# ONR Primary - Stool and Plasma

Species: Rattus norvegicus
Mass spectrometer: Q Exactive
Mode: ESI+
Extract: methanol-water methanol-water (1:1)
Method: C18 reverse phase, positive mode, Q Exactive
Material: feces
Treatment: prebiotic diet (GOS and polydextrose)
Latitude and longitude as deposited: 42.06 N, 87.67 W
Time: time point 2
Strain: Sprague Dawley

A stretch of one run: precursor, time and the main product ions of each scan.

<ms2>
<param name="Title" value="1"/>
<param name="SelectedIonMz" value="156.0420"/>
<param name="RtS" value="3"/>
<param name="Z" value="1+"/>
<masses>72.9378 73.9383 74.0972 90.9482 108.9583 113.9639 114.9665 115.9641 130.0628 131.9743 132.9589 132.9767 133.9761 156.0421</masses>
<heights>48 3 15 15 6 69 6 6 13 36 3 4 2 100</heights>
</ms2>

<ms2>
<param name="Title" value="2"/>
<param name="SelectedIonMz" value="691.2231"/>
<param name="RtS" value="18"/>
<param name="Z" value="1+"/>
<masses>143.0193 157.0345 161.0297 175.0448 185.0296 187.0453 203.0396 215.0398 223.0667 227.0392 245.0510 247.0661 263.0615 265.0771 305.0719 367.1093 529.1672 691.2241</masses>
<heights>25 21 22 10 20 28 16 14 32 15 30 19 18 37 10 65 40 100</heights>
</ms2>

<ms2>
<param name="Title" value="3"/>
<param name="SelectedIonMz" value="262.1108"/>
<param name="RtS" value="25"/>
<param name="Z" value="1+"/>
<masses>55.0550 60.0816 69.0339 84.0814 85.0290 86.0970 99.0444 101.0601 118.0863 130.0864 144.0477 144.1019 148.0600 162.0574 180.1012 243.1689 244.0998 262.1092</masses>
<heights>5 5 4 15 20 25 9 12 5 8 8 4 4 4 3 3 18 100</heights>
</ms2>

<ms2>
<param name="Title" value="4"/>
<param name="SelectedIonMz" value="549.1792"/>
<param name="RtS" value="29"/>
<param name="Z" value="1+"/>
<masses>117.1128 129.1023 226.2336 250.8916 277.0900 301.2309 382.3150 549.1779</masses>
<heights>3 13 3 3 5 3 3 100</heights>
</ms2>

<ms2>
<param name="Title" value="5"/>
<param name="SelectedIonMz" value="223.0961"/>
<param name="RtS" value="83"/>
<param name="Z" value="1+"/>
<masses>56.0394 67.0611 88.8951 101.0157 167.0228 179.0810 197.1440 199.0640 207.0764 208.0781 217.0750</masses>
<heights>5 4 4 6 5 13 5 10 100 8 7</heights>
</ms2>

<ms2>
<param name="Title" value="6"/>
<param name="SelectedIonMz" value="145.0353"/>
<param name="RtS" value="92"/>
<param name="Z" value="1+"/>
<masses>84.9603 97.0081 102.9708 122.0194 145.0354</masses>
<heights>11 11 4 100 4</heights>
</ms2>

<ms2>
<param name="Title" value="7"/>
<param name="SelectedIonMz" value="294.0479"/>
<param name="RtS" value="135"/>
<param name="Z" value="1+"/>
<masses>65.9826 84.0811 207.8810 246.0433 247.0519 275.1654 276.1610 276.8215 279.0248 294.0477</masses>
<heights>6 8 7 48 37 6 10 6 21 100</heights>
</ms2>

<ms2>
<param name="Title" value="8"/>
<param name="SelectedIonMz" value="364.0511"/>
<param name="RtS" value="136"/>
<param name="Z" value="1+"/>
<masses>84.0814 207.9000 230.0106 245.0340 269.0512 286.0358 305.1577 316.0450 345.1434 364.0517</masses>
<heights>14 16 23 23 20 21 40 19 17 100</heights>
</ms2>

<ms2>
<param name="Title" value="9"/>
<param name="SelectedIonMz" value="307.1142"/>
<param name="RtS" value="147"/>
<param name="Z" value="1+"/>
<masses>68.0246 84.0810 92.0924 143.0856 155.9704 205.0741 209.1289 213.0902 246.1489 291.1204 292.1532</masses>
<heights>32 60 42 34 43 39 100 39 44 74 80</heights>
</ms2>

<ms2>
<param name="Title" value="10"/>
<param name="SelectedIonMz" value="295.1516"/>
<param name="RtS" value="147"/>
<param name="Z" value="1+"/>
<masses>68.9648 81.0703 84.0812 99.0488 112.0763 124.9498 157.1003 158.0812 169.0270 171.1170 213.1273 213.1637 277.1381 295.1520</masses>
<heights>5 7 10 6 9 6 7 8 6 10 6 13 7 100</heights>
</ms2>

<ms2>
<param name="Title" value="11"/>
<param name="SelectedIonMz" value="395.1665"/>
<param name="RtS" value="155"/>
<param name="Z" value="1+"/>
<masses>72.0815 77.9055 86.0974 103.0128 111.9712 181.0327 194.1151 237.1207 238.1234 249.2075 395.1662</masses>
<heights>4 4 5 4 4 6 38 100 8 5 17</heights>
</ms2>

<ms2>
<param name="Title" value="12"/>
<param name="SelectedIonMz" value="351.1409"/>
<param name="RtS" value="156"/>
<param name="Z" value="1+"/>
<masses>51.0333 66.9481 72.0819 136.0623 182.1460 196.7709 333.1302 351.1416</masses>
<heights>5 4 6 6 5 6 8 100</heights>
</ms2>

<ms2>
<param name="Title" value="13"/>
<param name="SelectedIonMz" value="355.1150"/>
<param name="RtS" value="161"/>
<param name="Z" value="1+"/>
<masses>70.0663 114.0670 131.0185 152.0707 294.1818 337.1639 355.1143</masses>
<heights>15 15 14 15 31 23 100</heights>
</ms2>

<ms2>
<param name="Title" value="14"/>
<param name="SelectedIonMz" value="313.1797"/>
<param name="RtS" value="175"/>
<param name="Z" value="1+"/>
<masses>111.0443 120.0808 125.0594 143.0855 145.1011 183.1170 189.1272 203.1427 207.1161 209.1319 221.1322 234.1402 249.1637 250.1675 267.1744 277.1587 295.1735 313.1782</masses>
<heights>15 37 9 7 7 12 37 9 21 9 15 8 100 12 55 9 27 69</heights>
</ms2>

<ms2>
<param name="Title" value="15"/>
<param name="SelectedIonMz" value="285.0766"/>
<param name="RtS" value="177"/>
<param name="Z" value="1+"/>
<masses>56.0704 84.0813 95.0862 99.0811 131.0856 133.1015 137.0591 169.1017 183.1155 197.1320 237.0730 239.1440 239.1796 267.1733 285.0765</masses>
<heights>5 8 6 8 9 12 9 12 11 9 9 10 17 15 100</heights>
</ms2>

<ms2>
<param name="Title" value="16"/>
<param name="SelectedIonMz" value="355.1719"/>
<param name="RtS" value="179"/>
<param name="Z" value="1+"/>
<masses>50.9534 62.0909 65.0244 93.0706 141.0661 167.0849 167.1058 206.0318 255.0839 337.1611 355.1722</masses>
<heights>5 6 6 6 13 6 7 7 7 11 100</heights>
</ms2>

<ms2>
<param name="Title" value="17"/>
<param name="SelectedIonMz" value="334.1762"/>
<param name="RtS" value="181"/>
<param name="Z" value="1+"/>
<masses>67.0548 81.0704 95.0858 107.0853 109.1013 121.1012 135.1165 147.1160 194.0804 228.0882 269.1888 274.1547 275.1569 280.2637 316.1650 316.2836 317.1679 334.1740</masses>
<heights>8 9 8 4 5 7 8 5 8 5 6 49 5 13 67 11 7 100</heights>
</ms2>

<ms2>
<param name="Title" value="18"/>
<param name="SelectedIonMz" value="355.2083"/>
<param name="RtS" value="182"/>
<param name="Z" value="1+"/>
<masses>319.1879 337.1625 337.1988 355.2089</masses>
<heights>4 3 7 100</heights>
</ms2>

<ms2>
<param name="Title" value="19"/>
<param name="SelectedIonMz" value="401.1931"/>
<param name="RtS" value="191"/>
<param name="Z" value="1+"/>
<masses>86.0969 342.2929 395.8281 398.4191</masses>
<heights>100 73 81 81</heights>
</ms2>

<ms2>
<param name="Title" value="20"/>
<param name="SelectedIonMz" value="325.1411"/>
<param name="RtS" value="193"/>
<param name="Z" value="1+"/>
<masses>146.0576 160.0756 184.0744 202.0837 203.0863</masses>
<heights>24 10 4 100 4</heights>
</ms2>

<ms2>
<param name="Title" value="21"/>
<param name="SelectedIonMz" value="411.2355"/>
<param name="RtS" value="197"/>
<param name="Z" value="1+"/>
<masses>139.0502 201.1267 212.1745 270.2699 275.1964 294.1658 393.2263 411.2416</masses>
<heights>23 7 6 7 7 6 14 100</heights>
</ms2>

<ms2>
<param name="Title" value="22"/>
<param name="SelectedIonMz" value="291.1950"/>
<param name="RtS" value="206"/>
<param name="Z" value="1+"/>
<masses>69.0704 81.0705 93.0703 95.0860 107.0492 107.0858 109.0648 119.0856 145.1010 147.1165 149.0967 166.0861 227.1428 245.1533 273.1107 273.1495 273.1843 291.1929</masses>
<heights>18 28 25 23 18 21 18 33 23 18 17 17 21 16 18 17 35 100</heights>
</ms2>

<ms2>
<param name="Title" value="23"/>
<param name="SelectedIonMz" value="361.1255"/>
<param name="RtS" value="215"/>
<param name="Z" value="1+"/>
<masses>70.0658 72.0600 91.0548 95.0858 104.9372 148.0745 149.0582 157.1013 215.1789 282.0754 298.1161 343.1186 343.1548 343.1920 361.1252</masses>
<heights>7 2 3 4 3 3 3 3 4 3 4 4 6 4 100</heights>
</ms2>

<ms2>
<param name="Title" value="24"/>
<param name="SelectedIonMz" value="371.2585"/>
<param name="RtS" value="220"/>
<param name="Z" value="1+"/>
<masses>81.0704 93.0703 95.0858 107.0858 119.0856 121.1015 123.0808 145.1012 147.1168 157.1012 159.1172 197.1331 211.1481 225.1636 335.2366 353.2478 354.2502 371.2542</masses>
<heights>14 11 19 20 14 16 14 17 15 19 21 13 19 12 27 100 15 95</heights>
</ms2>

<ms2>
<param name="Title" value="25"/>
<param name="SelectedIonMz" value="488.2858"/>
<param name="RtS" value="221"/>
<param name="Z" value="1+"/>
<masses>86.0969 110.0715 140.0682 172.1369 178.0977 184.1081 196.1080 197.1118 202.2452 239.8908 304.7783 368.2186 374.3296 488.2883</masses>
<heights>4 14 7 5 27 6 100 5 4 4 4 5 5 27</heights>
</ms2>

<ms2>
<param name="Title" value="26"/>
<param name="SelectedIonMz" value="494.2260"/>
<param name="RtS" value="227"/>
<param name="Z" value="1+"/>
<masses>70.0658 86.0969 146.0582 147.0655 202.0838 313.1531 325.1551 369.1417 494.2249</masses>
<heights>4 4 5 8 100 5 4 7 60</heights>
</ms2>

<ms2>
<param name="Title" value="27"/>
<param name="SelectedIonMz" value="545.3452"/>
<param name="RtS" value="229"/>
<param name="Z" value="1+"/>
<masses>70.0660 87.0910 218.8126 326.7250 545.3484</masses>
<heights>6 7 9 6 100</heights>
</ms2>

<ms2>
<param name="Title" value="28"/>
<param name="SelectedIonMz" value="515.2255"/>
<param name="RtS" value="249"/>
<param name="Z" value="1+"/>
<masses>81.0703 91.9025 124.0427 353.1714 399.4027 515.2231</masses>
<heights>4 4 17 4 4 100</heights>
</ms2>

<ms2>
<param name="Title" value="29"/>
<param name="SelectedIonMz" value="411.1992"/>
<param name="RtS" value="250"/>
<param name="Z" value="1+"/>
<masses>81.0706 95.0860 105.0703 109.1012 119.0854 121.1014 123.0816 130.1195 157.1019 159.0808 273.9761 313.1778 368.3640 393.2804 411.1951</masses>
<heights>4 8 5 4 4 4 4 3 6 5 4 7 4 6 100</heights>
</ms2>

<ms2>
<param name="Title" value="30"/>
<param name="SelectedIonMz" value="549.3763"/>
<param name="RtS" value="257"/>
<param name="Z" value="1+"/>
<masses>285.1599 299.1752 300.1831 301.1881 424.2600 425.2663</masses>
<heights>4 44 100 15 7 7</heights>
</ms2>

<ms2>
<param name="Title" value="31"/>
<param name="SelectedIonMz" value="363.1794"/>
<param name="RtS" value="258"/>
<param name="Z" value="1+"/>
<masses>81.0705 83.0499 85.0654 93.0702 95.0860 107.0858 147.1166 159.1169 217.0858 229.0861 251.1795 263.1646 299.1635 317.1736 345.1691 345.2049 346.1726 363.1780</masses>
<heights>6 4 8 5 5 4 4 5 28 10 5 6 9 4 83 5 8 100</heights>
</ms2>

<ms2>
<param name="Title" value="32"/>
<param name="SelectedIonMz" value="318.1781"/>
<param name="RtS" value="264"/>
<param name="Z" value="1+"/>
<masses>67.0550 95.0862 109.1017 133.1015 143.0854 145.0649 147.0807 157.0645 171.0804 172.0832 189.0910 190.0944 201.0912 227.1434 271.1687 271.2028 273.1847 318.1782</masses>
<heights>3 4 4 4 4 5 3 4 11 4 100 33 7 8 5 4 5 23</heights>
</ms2>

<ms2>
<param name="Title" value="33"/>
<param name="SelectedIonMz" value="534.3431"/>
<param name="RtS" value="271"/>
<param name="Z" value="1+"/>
<masses>326.2118 344.2220 362.2327 363.2365 534.3387</masses>
<heights>6 25 100 14 11</heights>
</ms2>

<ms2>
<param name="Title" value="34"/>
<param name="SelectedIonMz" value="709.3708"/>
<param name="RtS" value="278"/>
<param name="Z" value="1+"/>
<masses>65.9505 224.8330 324.3879 377.1700 377.2207 378.1711</masses>
<heights>4 6 6 100 11 16</heights>
</ms2>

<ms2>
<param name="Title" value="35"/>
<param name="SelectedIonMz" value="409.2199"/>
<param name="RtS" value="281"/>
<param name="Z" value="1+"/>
<masses>55.0551 81.0706 93.0700 95.0861 107.0863 109.1018 119.0861 121.1014 131.0858 133.1011 135.1174 145.1013 147.1166 149.1325 159.1167 171.1175 363.1827 409.2162</masses>
<heights>8 12 9 18 9 11 10 8 9 10 10 8 9 9 15 9 14 100</heights>
</ms2>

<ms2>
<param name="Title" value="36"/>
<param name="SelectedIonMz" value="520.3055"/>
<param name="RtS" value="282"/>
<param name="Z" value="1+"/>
<masses>57.9503 95.0861 107.0854 120.9289 121.1015 123.0815 167.0702 187.1484 232.0942 331.1052 383.1494 468.3366 520.3068</masses>
<heights>4 12 7 6 7 6 7 7 9 13 12 7 100</heights>
</ms2>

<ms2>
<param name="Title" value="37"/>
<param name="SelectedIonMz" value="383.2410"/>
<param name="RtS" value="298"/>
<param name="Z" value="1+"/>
<masses>81.0702 93.0705 95.0863 107.0858 109.1013 119.0862 121.1014 123.1172 131.0857 133.1015 147.1163 159.1175 221.1543 227.1795 255.2113 311.2909 360.7708 383.2408</masses>
<heights>11 13 9 7 8 13 14 7 7 10 10 7 8 7 8 7 7 100</heights>
</ms2>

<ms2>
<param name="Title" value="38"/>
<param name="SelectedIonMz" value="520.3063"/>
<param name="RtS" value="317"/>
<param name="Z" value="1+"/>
<masses>76.9736 131.0852 161.1329 520.3050</masses>
<heights>4 4 4 100</heights>
</ms2>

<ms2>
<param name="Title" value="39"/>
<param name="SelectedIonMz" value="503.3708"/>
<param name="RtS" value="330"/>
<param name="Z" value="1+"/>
<masses>67.0549 79.0549 81.0703 85.0290 93.0703 95.0861 107.0494 107.0861 119.0863 133.1008 150.1892 179.0488 187.1120 321.7293 335.2296 410.2133 447.2480 503.3759</masses>
<heights>6 7 8 5 7 13 8 7 6 6 5 6 10 5 7 12 5 100</heights>
</ms2>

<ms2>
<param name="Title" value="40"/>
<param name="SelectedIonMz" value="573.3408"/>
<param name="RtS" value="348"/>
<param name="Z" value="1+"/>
<masses>146.0578 148.0731 184.0738 202.0838 203.0869 281.1619 315.1674 316.1698 327.1667 437.2476 573.3458</masses>
<heights>19 23 3 100 3 4 58 7 34 3 14</heights>
</ms2>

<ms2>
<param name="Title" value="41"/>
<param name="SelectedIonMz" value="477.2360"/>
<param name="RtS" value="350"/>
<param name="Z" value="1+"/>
<masses>69.0705 147.1170 208.1315 223.0964 251.1365 251.1627 252.1396 417.2035 418.2070 431.3143 459.3110 477.2351</masses>
<heights>5 3 10 3 100 6 6 56 10 13 7 36</heights>
</ms2>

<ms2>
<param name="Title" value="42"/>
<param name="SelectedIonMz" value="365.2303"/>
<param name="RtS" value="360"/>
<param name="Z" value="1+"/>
<masses>81.0702 91.0543 95.0857 105.0702 107.0860 109.1015 110.8479 147.1167 172.7929 176.0017 189.1618 258.7945 339.7439 365.2295</masses>
<heights>3 2 4 2 3 3 2 2 2 2 2 2 2 100</heights>
</ms2>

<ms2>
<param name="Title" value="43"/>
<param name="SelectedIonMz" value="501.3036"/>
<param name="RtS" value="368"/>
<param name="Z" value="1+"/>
<masses>157.0490 196.0167 331.2604 501.2963</masses>
<heights>4 4 7 100</heights>
</ms2>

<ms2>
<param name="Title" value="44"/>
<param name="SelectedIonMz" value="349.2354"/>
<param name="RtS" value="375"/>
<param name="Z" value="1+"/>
<masses>106.9116 301.2155 338.8228 349.2359</masses>
<heights>8 11 7 100</heights>
</ms2>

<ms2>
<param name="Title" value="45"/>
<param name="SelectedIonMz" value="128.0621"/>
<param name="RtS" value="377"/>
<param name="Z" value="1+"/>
<masses>59.9310 73.9081 82.0658 84.9600 85.0073 86.9561 112.0643 118.9676 128.0621</masses>
<heights>7 7 7 8 8 7 6 10 100</heights>
</ms2>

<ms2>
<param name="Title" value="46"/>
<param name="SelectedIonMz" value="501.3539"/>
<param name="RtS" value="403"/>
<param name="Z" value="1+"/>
<masses>227.1064 235.7694 312.7679 323.2555 334.8258 501.3549</masses>
<heights>21 7 7 10 7 100</heights>
</ms2>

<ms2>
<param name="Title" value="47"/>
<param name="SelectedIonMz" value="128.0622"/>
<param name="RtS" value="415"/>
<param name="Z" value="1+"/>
<masses>55.0550 57.9358 59.0612 59.9310 69.0704 81.9752 82.0659 83.0862 85.0074 86.9642 96.9930 116.9724 118.9677 128.0624</masses>
<heights>15 6 9 20 15 6 9 18 22 7 6 12 19 100</heights>
</ms2>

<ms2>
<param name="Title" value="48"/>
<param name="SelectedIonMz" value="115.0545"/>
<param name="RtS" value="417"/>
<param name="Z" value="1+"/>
<masses>55.0551 55.9353 57.9356 69.0706 70.0659 71.0297 72.0815 72.9378 73.0655 73.9383 74.9382 80.0349 90.9483 92.9486 97.0653 108.9584 110.9591 115.0545</masses>
<heights>7 7 10 58 12 27 8 100 8 13 97 8 47 38 12 9 9 62</heights>
</ms2>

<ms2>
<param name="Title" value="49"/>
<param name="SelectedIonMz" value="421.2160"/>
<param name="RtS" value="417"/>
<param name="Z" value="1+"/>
<masses>339.2193 357.1777 357.2290 375.1831 393.1948 394.1971 398.2017 411.2057 416.2113</masses>
<heights>5 3 5 17 100 7 5 3 14</heights>
</ms2>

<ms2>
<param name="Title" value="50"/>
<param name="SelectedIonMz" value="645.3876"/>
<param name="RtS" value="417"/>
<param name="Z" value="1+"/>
<masses>56.0600 57.0705 146.8616 275.7570 320.9435 345.1798 345.2370 363.1895</masses>
<heights>4 5 6 8 7 100 51 38</heights>
</ms2>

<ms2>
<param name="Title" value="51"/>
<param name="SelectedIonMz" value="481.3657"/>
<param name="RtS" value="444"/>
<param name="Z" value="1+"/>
<masses>95.0860 106.9365 191.1044 201.9722 292.2246 329.2443 381.2770 457.6781 481.3698</masses>
<heights>4 3 8 3 11 9 6 4 100</heights>
</ms2>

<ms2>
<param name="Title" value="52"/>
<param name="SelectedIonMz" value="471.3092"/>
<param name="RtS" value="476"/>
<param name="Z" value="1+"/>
<masses>79.9054 80.9485 182.9945 265.0810 471.3077</masses>
<heights>3 52 5 4 100</heights>
</ms2>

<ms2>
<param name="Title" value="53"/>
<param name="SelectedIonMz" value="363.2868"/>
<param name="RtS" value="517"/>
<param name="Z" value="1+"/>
<masses>57.0707 90.9771 149.0235 203.8568 209.1488 212.0347 291.9905 363.2865</masses>
<heights>13 10 18 8 8 7 8 100</heights>
</ms2>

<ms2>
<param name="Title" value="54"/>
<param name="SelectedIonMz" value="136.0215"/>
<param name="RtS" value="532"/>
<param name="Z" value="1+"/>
<masses>94.8997 95.0609 107.0860 108.0566 108.0810 109.0763 115.0952 119.0605 136.0216</masses>
<heights>4 5 6 6 5 11 4 6 100</heights>
</ms2>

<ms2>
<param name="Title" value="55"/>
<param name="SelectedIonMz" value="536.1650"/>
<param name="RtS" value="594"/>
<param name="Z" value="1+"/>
<masses>55.9703 91.0578 91.0629 149.0448 167.0554 178.1611 223.0631 225.0408 239.0950 281.0505 283.0263 299.0614 300.0624 344.9754 359.0270 381.3188 391.7771 415.0390</masses>
<heights>5 20 4 17 45 5 5 5 13 11 5 100 16 11 9 5 5 7</heights>
</ms2>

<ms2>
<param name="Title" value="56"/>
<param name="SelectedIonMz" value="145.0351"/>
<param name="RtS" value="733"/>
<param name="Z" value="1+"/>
<masses>84.9602 97.0080 102.9706 121.9663 122.0194 145.0351</masses>
<heights>13 8 4 13 100 4</heights>
</ms2>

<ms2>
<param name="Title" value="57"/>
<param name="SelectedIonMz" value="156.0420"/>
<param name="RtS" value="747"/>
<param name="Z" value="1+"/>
<masses>72.9377 73.9381 74.0970 90.9481 108.9585 113.9639 114.9662 115.9640 130.0629 131.9742 132.9762 133.9746 149.9846 156.0419</masses>
<heights>75 6 13 30 8 100 6 8 9 70 6 3 3 75</heights>
</ms2>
